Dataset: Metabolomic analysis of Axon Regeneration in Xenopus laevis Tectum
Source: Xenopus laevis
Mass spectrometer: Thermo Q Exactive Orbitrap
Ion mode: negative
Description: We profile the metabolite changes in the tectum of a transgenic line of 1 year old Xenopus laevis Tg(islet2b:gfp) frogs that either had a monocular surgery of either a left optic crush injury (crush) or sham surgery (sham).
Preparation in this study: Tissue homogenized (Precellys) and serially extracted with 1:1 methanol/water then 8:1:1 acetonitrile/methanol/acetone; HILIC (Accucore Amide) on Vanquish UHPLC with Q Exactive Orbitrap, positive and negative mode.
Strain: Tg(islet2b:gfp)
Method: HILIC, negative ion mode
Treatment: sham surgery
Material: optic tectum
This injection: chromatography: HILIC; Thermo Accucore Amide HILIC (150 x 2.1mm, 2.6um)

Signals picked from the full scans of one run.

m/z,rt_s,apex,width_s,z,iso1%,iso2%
126.8799,60,1.1e4,5,-,-,-
258.9160,60,1.1e4,6,-,-,-
336.8591,60,1.1e4,8,-,-,-
165.8358,60,9.5e3,8,-,-,-
102.9556,60,9.4e3,4,-,-,-
231.9315,60,9.0e3,4,-,-,-
183.8477,60,9.0e3,8,-,-,-
179.9021,60,7.6e3,8,-,-,-
326.8302,60,7.4e3,5,-,-,-
185.8448,60,7.4e3,7,-,-,-
174.8642,60,7.2e3,7,-,-,-
325.1846,60,7.2e3,4,-,-,-
128.8770,60,7.0e3,8,-,-,-
159.8443,60,6.9e3,6,-,-,-
168.8748,60,6.4e3,4,-,-,-
188.9326,60,5.8e3,6,-,-,-
126.9040,60,5.7e3,14,-,-,-
206.7888,60,5.6e3,4,-,-,-
264.9346,60,5.3e3,7,-,-,-
287.7468,60,4.7e3,6,-,-,-
228.7985,60,4.0e3,23,-,-,-
289.7438,60,4.0e3,10,-,-,-
211.8305,60,4.0e3,10,-,-,-
490.0718,60,3.5e3,12,-,-,-
87.0022,60,3.5e3,8,-,-,-
199.7990,60,3.2e3,6,-,-,-
181.8993,60,3.2e3,7,-,-,-
296.7437,60,3.1e3,9,-,-,-
250.8842,60,2.9e3,6,-,-,-
488.0750,60,2.8e3,10,-,-,-
194.9238,60,2.8e3,10,-,-,-
199.8098,60,2.7e3,6,-,-,-
297.1532,60,2.7e3,9,-,-,-
108.9345,60,2.7e3,7,-,-,-
252.7778,60,2.2e3,10,-,-,-
104.9527,60,1.7e3,12,-,-,-
127.8689,60,1.7e3,9,-,-,-
250.1116,60,1.6e3,6,-,-,-
326.9035,60,1.5e3,15,-,-,-
188.0447,60,1.5e3,13,-,-,-
166.0038,60,1.3e3,13,-,-,-
635.7203,60,1.3e3,12,-,-,-
87.7304,61,2.1e3,8,-,-,-
137.0082,62,1.8e4,6,-,-,-
87.7328,63,1.2e3,10,-,-,-
193.8151,64,3.9e4,9,-,-,-
160.8378,64,5.2e3,10,-,-,-
68.9944,66,3.0e4,9,-,-,-
160.8456,66,2.4e3,7,-,-,-
179.8410,66,2.1e3,9,-,-,-
255.8222,70,3.1e4,5,-,-,-
257.8193,70,3.1e4,5,-,-,-
137.0082,70,2.6e4,4,-,-,-
128.9585,70,1.9e4,4,-,-,-
248.9605,70,1.9e4,4,-,-,-
146.9377,70,1.8e4,4,-,-,-
138.8592,70,1.7e4,3,-,-,-
139.0010,70,1.6e4,5,-,-,-
157.8716,70,1.6e4,5,-,-,-
189.9310,70,1.4e4,4,-,-,-
226.8014,70,1.1e4,23,-,-,-
126.8800,70,1.1e4,4,-,-,-
182.8961,70,1.0e4,4,-,-,-
258.9160,70,9.6e3,4,-,-,-
185.8651,70,9.3e3,7,-,-,-
259.8164,70,9.0e3,5,-,-,-
248.8871,70,6.2e3,20,-,-,-
136.9088,70,6.1e3,9,-,-,-
256.0496,70,4.4e3,4,-,-,-
115.0026,70,3.6e3,12,-,-,-
325.8333,70,3.0e3,5,-,-,-
265.8512,70,2.6e3,15,-,-,-
260.9164,70,2.4e3,5,-,-,-
316.8747,70,2.3e3,15,-,-,-
258.8192,70,1.8e3,12,-,-,-
206.8398,70,1.8e3,30,-,-,-
247.8906,70,1.7e3,62,-,-,-
112.9766,70,1.2e3,16,-,-,-
193.8150,72,4.0e4,4,-,-,-
195.8037,72,1.9e3,15,-,-,-
245.8528,73,1.3e3,18,-,-,-
191.8546,75,4.5e4,3,-,-,-
107.9927,75,4.0e4,4,-,-,-
139.0010,75,1.7e4,8,-,-,-
332.1230,75,1.8e3,10,-,-,-
87.7293,75,1.8e3,19,-,-,-
173.8282,75,1.3e3,9,-,-,-
137.0082,76,3.9e4,3,-,-,-
421.2271,76,3.3e4,4,1,25,-
186.0014,76,3.1e4,3,-,-,-
128.9585,76,3.0e4,4,-,-,-
248.9606,76,2.9e4,6,-,-,-
173.0907,76,2.4e4,7,-,-,-
157.8716,76,2.1e4,5,-,-,-
138.8592,76,1.7e4,3,-,-,-
129.9748,76,1.7e4,4,-,-,-
221.8003,76,1.7e4,8,-,-,-
159.8779,76,1.5e4,6,-,-,-
316.9482,76,1.3e4,6,-,-,-
189.9310,76,1.2e4,4,-,-,-
146.9377,76,1.0e4,6,-,-,-
196.9465,76,9.8e3,3,-,-,-
157.8702,76,9.7e3,14,-,-,-
225.7955,76,9.6e3,16,-,-,-
142.8957,76,8.9e3,8,-,-,-
264.9347,76,8.8e3,4,-,-,-
161.8749,76,8.6e3,4,-,-,-
144.9909,76,8.2e3,19,-,-,-
328.1282,76,8.0e3,8,-,-,-
300.0968,76,7.8e3,7,-,-,-
82.9529,76,7.7e3,9,-,-,-
110.9746,76,7.0e3,6,-,-,-
332.9223,76,6.7e3,8,-,-,-
159.8686,76,6.7e3,7,-,-,-
384.9358,76,6.4e3,6,-,-,-
197.9628,76,6.1e3,7,-,-,-
176.8167,76,6.1e3,4,-,-,-
238.8581,76,6.0e3,5,-,-,-
214.1347,76,5.6e3,8,-,-,-
307.9609,76,5.3e3,6,-,-,-
105.9593,76,5.3e3,4,-,-,-
203.8440,76,5.2e3,4,-,-,-
232.7642,76,5.1e3,4,-,-,-
188.9326,76,5.0e3,8,-,-,-
305.9635,76,4.7e3,8,-,-,-
265.8774,76,4.7e3,6,-,-,-
311.1690,76,4.6e3,12,-,-,-
235.9261,76,4.6e3,5,-,-,-
210.8837,76,4.5e3,5,-,-,-
240.8553,76,4.0e3,20,-,-,-
170.9435,76,3.8e3,6,-,-,-
152.9246,76,3.2e3,9,-,-,-
178.8798,76,2.8e3,7,-,-,-
225.8971,76,2.5e3,16,-,-,-
145.9488,76,2.4e3,13,-,-,-
170.8718,76,2.2e3,8,-,-,-
520.9110,76,2.0e3,4,-,-,-
111.9780,76,1.7e3,12,-,-,-
144.9226,76,1.3e3,13,-,-,-
186.0014,79,2.7e4,3,-,-,-
175.9806,79,4.8e3,14,-,-,-
124.9830,79,4.2e3,13,-,-,-
104.9527,79,3.5e3,12,-,-,-
275.9063,79,2.3e3,13,-,-,-
171.8308,80,2.1e3,8,-,-,-
288.0876,82,1.3e3,7,-,-,-
312.9731,84,1.3e3,18,-,-,-
180.9725,85,4.0e4,4,-,-,-
212.8843,85,3.7e4,4,-,-,-
137.0082,85,3.4e4,4,-,-,-
421.2272,85,3.3e4,4,-,-,-
128.9586,85,3.1e4,4,-,-,-
257.8193,85,3.1e4,4,-,-,-
255.8222,85,3.0e4,4,-,-,-
198.8079,85,3.0e4,24,1,10,-
180.8991,85,3.0e4,4,-,-,-
209.8335,85,2.7e4,4,-,-,-
248.9606,85,2.6e4,4,-,-,-
114.0163,85,2.5e4,4,-,-,-
129.9748,85,2.3e4,4,-,-,-
186.8971,85,2.3e4,4,-,-,-
197.8893,85,2.3e4,4,-,-,-
159.8779,85,2.3e4,4,-,-,-
146.9651,85,2.0e4,4,-,-,-
226.8237,85,1.9e4,8,-,-,-
207.9183,85,1.8e4,4,-,-,-
141.8671,85,1.8e4,4,-,-,-
161.8749,85,1.5e4,4,-,-,-
146.9377,85,1.5e4,4,-,-,-
143.8642,85,1.4e4,4,-,-,-
245.8949,85,1.2e4,4,-,-,-
224.9086,85,1.2e4,4,-,-,-
316.9481,85,1.2e4,4,-,-,-
190.8580,85,1.2e4,4,-,-,-
218.8169,85,1.2e4,6,-,-,-
189.9311,85,1.2e4,5,-,-,-
239.9036,85,1.2e4,4,-,-,-
196.9465,85,1.0e4,5,-,-,-
259.8164,85,9.6e3,4,-,-,-
119.9459,85,9.0e3,5,-,-,-
166.8324,85,8.9e3,4,-,-,-
220.8140,85,8.8e3,7,-,-,-
168.8863,85,8.8e3,4,-,-,-
197.8026,85,8.2e3,9,-,-,-
213.8828,85,7.5e3,4,-,-,-
240.9021,85,7.3e3,4,-,-,-
197.9628,85,7.1e3,5,-,-,-
325.1847,85,7.1e3,14,-,-,-
384.9359,85,7.1e3,4,-,-,-
122.8930,85,7.1e3,5,-,-,-
264.9346,85,6.7e3,4,-,-,-
249.8489,85,6.4e3,7,-,-,-
186.8636,85,6.4e3,4,-,-,-
235.9260,85,6.2e3,5,-,-,-
186.1031,85,6.1e3,14,-,-,-
314.1126,85,5.9e3,5,-,-,-
136.9089,85,5.5e3,4,-,-,-
199.8864,85,5.2e3,7,-,-,-
189.8647,85,5.1e3,5,-,-,-
161.8491,85,5.1e3,5,-,-,-
332.9222,85,5.0e3,4,-,-,-
202.8021,85,4.9e3,4,-,-,-
215.8768,85,4.8e3,6,-,-,-
239.7603,85,4.7e3,14,-,-,-
326.8302,85,4.6e3,5,-,-,-
220.8343,85,4.0e3,5,-,-,-
170.9436,85,3.9e3,5,-,-,-
339.2003,85,3.7e3,13,-,-,-
287.0782,85,3.5e3,5,-,-,-
135.0038,85,3.4e3,12,-,-,-
118.9297,85,3.4e3,16,-,-,-
206.9213,85,3.3e3,16,-,-,-
197.8135,85,3.3e3,5,-,-,-
177.8441,85,3.2e3,4,-,-,-
87.7248,85,3.1e3,5,-,-,-
181.8993,85,2.9e3,6,-,-,-
195.9055,85,2.8e3,5,-,-,-
242.8969,85,2.6e3,12,-,-,-
117.0183,85,2.4e3,18,-,-,-
234.8556,85,1.7e3,13,-,-,-
253.8268,85,1.6e3,13,-,-,-
91.8757,85,1.5e3,46,-,-,-
176.8363,85,1.5e3,5,-,-,-
634.7956,85,1.3e3,7,-,-,-
82.9707,88,2.4e4,6,-,-,-
87.7297,88,1.5e3,30,-,-,-
208.9875,88,1.4e3,19,-,-,-
87.7316,90,1.9e3,16,-,-,-
87.7341,90,1.2e3,6,-,-,-
113.8584,90,1.1e3,40,-,-,-
217.8653,92,3.9e3,4,-,-,-
199.7988,92,2.6e3,10,-,-,-
171.8309,92,2.4e3,19,-,-,-
178.8333,92,2.0e3,9,-,-,-
87.7275,92,1.7e3,17,-,-,-
255.8223,93,4.5e4,4,-,-,-
114.0163,93,4.1e4,4,-,-,-
180.9725,93,4.0e4,4,-,-,-
212.8843,93,3.9e4,4,-,-,-
68.9944,93,3.8e4,5,-,-,-
180.8991,93,3.7e4,3,-,-,-
137.0082,93,3.7e4,3,-,-,-
159.8779,93,3.5e4,4,-,-,-
170.8702,93,3.4e4,4,-,-,-
186.0014,93,3.3e4,3,-,-,-
421.2272,93,3.1e4,4,1,22,-
138.8592,93,3.0e4,4,-,-,-
243.8994,93,3.0e4,4,-,-,-
139.0010,93,2.9e4,4,-,-,-
141.8672,93,2.8e4,4,-,-,-
209.8335,93,2.6e4,4,-,-,-
158.8459,93,2.5e4,4,-,-,-
248.9606,93,2.5e4,4,-,-,-
186.8971,93,2.4e4,4,-,-,-
146.9378,93,2.3e4,4,-,-,-
207.9183,93,2.3e4,4,-,-,-
129.9748,93,2.2e4,4,-,-,-
148.0065,93,2.2e4,4,-,-,-
226.8238,93,2.1e4,4,-,-,-
157.8717,93,2.0e4,4,-,-,-
146.9651,93,1.8e4,4,-,-,-
172.8672,93,1.8e4,4,-,-,-
259.8165,93,1.6e4,4,-,-,-
161.8750,93,1.6e4,4,-,-,-
157.8704,93,1.5e4,4,-,-,-
220.8140,93,1.5e4,5,-,-,-
143.8643,93,1.5e4,4,-,-,-
316.9482,93,1.4e4,4,-,-,-
166.8325,93,1.4e4,4,-,-,-
189.9311,93,1.4e4,4,-,-,-
203.7987,93,1.3e4,5,-,-,-
218.8169,93,1.2e4,4,-,-,-
224.8033,93,1.2e4,4,-,-,-
142.8957,93,1.2e4,4,-,-,-
328.1281,93,1.1e4,4,1,12,-
161.8416,93,1.1e4,4,-,-,-
182.8961,93,1.0e4,5,-,-,-
245.8949,93,1.0e4,4,-,-,-
214.1347,93,9.3e3,4,-,-,-
159.8687,93,9.0e3,4,-,-,-
126.8800,93,9.0e3,4,-,-,-
264.9348,93,8.9e3,4,-,-,-
196.9466,93,8.8e3,6,-,-,-
186.1031,93,8.8e3,4,-,-,-
239.9036,93,8.6e3,4,-,-,-
188.8941,93,8.5e3,5,-,-,-
224.9086,93,8.3e3,4,-,-,-
199.8865,93,8.3e3,4,-,-,-
235.9261,93,8.3e3,4,-,-,-
258.9161,93,8.2e3,4,-,-,-
265.8775,93,8.2e3,3,-,-,-
119.9460,93,8.2e3,5,-,-,-
332.9223,93,7.6e3,5,-,-,-
300.0968,93,7.6e3,5,-,-,-
305.9635,93,7.5e3,5,-,-,-
249.8489,93,7.5e3,4,-,-,-
123.9010,93,7.3e3,4,-,-,-
200.1189,93,7.2e3,5,-,-,-
314.1126,93,7.1e3,4,-,-,-
231.9315,93,7.0e3,4,-,-,-
226.9783,93,6.9e3,4,-,-,-
111.0189,93,6.7e3,4,-,-,-
178.8149,93,6.7e3,4,-,-,-
168.8863,93,6.6e3,4,-,-,-
138.0046,93,6.5e3,7,-,-,-
307.9608,93,6.3e3,4,-,-,-
122.8929,93,6.3e3,3,-,-,-
213.8828,93,6.3e3,4,-,-,-
188.9327,93,6.2e3,4,-,-,-
179.9022,93,6.1e3,4,-,-,-
192.9284,93,6.0e3,4,-,-,-
186.8636,93,6.0e3,4,-,-,-
176.8167,93,5.9e3,4,-,-,-
249.0995,93,5.8e3,4,-,-,-
248.8871,93,5.8e3,6,-,-,-
384.9359,93,5.7e3,6,-,-,-
243.7552,93,5.5e3,5,-,-,-
287.0782,93,5.5e3,4,-,-,-
263.1152,93,5.4e3,4,-,-,-
277.1309,93,5.4e3,6,-,-,-
215.8682,93,5.4e3,6,-,-,-
240.9021,93,5.4e3,5,-,-,-
128.8771,93,5.3e3,8,-,-,-
110.9746,93,5.3e3,4,-,-,-
177.8442,93,4.9e3,4,-,-,-
161.8491,93,4.8e3,5,-,-,-
203.8440,93,4.8e3,4,-,-,-
230.7661,93,4.7e3,4,-,-,-
173.0844,93,4.7e3,3,-,-,-
238.8582,93,4.7e3,7,-,-,-
226.8014,93,4.6e3,4,-,-,-
157.8623,93,4.5e3,4,-,-,-
232.7641,93,4.4e3,4,-,-,-
326.8303,93,4.3e3,4,-,-,-
175.9806,93,4.3e3,4,-,-,-
325.1847,93,4.2e3,6,-,-,-
190.0036,93,3.8e3,5,-,-,-
232.8586,93,3.7e3,6,-,-,-
239.7603,93,3.5e3,14,-,-,-
251.8460,93,3.4e3,7,-,-,-
236.0807,93,3.4e3,7,-,-,-
152.9246,93,3.4e3,6,-,-,-
441.6817,93,3.4e3,8,-,-,-
228.8210,93,3.3e3,8,-,-,-
234.7614,93,3.3e3,6,-,-,-
196.8924,93,3.3e3,10,-,-,-
153.8991,93,3.2e3,4,-,-,-
125.8991,93,3.2e3,8,-,-,-
240.8553,93,3.2e3,5,-,-,-
258.8192,93,3.0e3,7,-,-,-
256.0496,93,3.0e3,6,-,-,-
117.0183,93,2.9e3,4,-,-,-
176.8363,93,2.7e3,3,-,-,-
211.8306,93,2.7e3,4,-,-,-
116.9274,93,2.7e3,6,-,-,-
171.8704,93,2.5e3,5,-,-,-
225.8972,93,2.4e3,6,-,-,-
188.8575,93,2.3e3,22,-,-,-
87.7302,93,2.1e3,9,-,-,-
125.8982,93,2.0e3,6,-,-,-
265.9509,93,2.0e3,8,-,-,-
168.8748,93,1.9e3,8,-,-,-
231.8104,93,1.8e3,5,-,-,-
203.8555,93,1.8e3,18,-,-,-
232.1091,93,1.8e3,6,-,-,-
498.7844,93,1.8e3,13,-,-,-
125.8719,93,1.5e3,10,-,-,-
439.6847,93,1.4e3,5,-,-,-
82.9707,94,4.5e4,4,-,-,-
178.9766,94,1.4e4,21,-,-,-
91.0039,94,1.1e4,6,-,-,-
102.9557,94,9.2e3,7,-,-,-
82.9529,94,6.5e3,5,-,-,-
118.0135,94,4.5e3,6,-,-,-
316.8015,94,2.7e3,5,-,-,-
88.0028,94,2.5e3,8,-,-,-
100.9036,94,1.6e3,18,-,-,-
87.7289,95,1.7e3,76,-,-,-
112.1209,95,1.4e3,45,-,-,-
789.5518,96,1.8e3,6,-,-,-
196.8525,97,1.6e3,4,-,-,-
169.8344,98,1.9e3,14,-,-,-
167.8359,99,8.8e3,21,-,-,-
789.5700,100,1.9e3,10,-,-,-
209.9186,100,1.3e3,6,-,-,-
190.9279,102,4.1e4,4,-,-,-
107.9927,102,3.8e4,7,-,-,-
128.9586,102,1.7e4,5,-,-,-
93.0067,102,1.7e4,5,-,-,-
212.8843,102,8.4e3,4,-,-,-
142.8957,102,7.7e3,7,-,-,-
105.9592,102,4.5e3,4,-,-,-
136.9088,102,3.6e3,6,-,-,-
210.8670,102,1.4e3,7,-,-,-
189.8916,104,1.1e3,8,-,-,-
196.8109,106,1.2e4,5,-,-,-
87.7361,106,1.5e3,9,-,-,-
173.8283,107,1.5e3,21,-,-,-
112.9727,107,1.2e3,5,-,-,-
107.9927,108,3.8e4,4,-,-,-
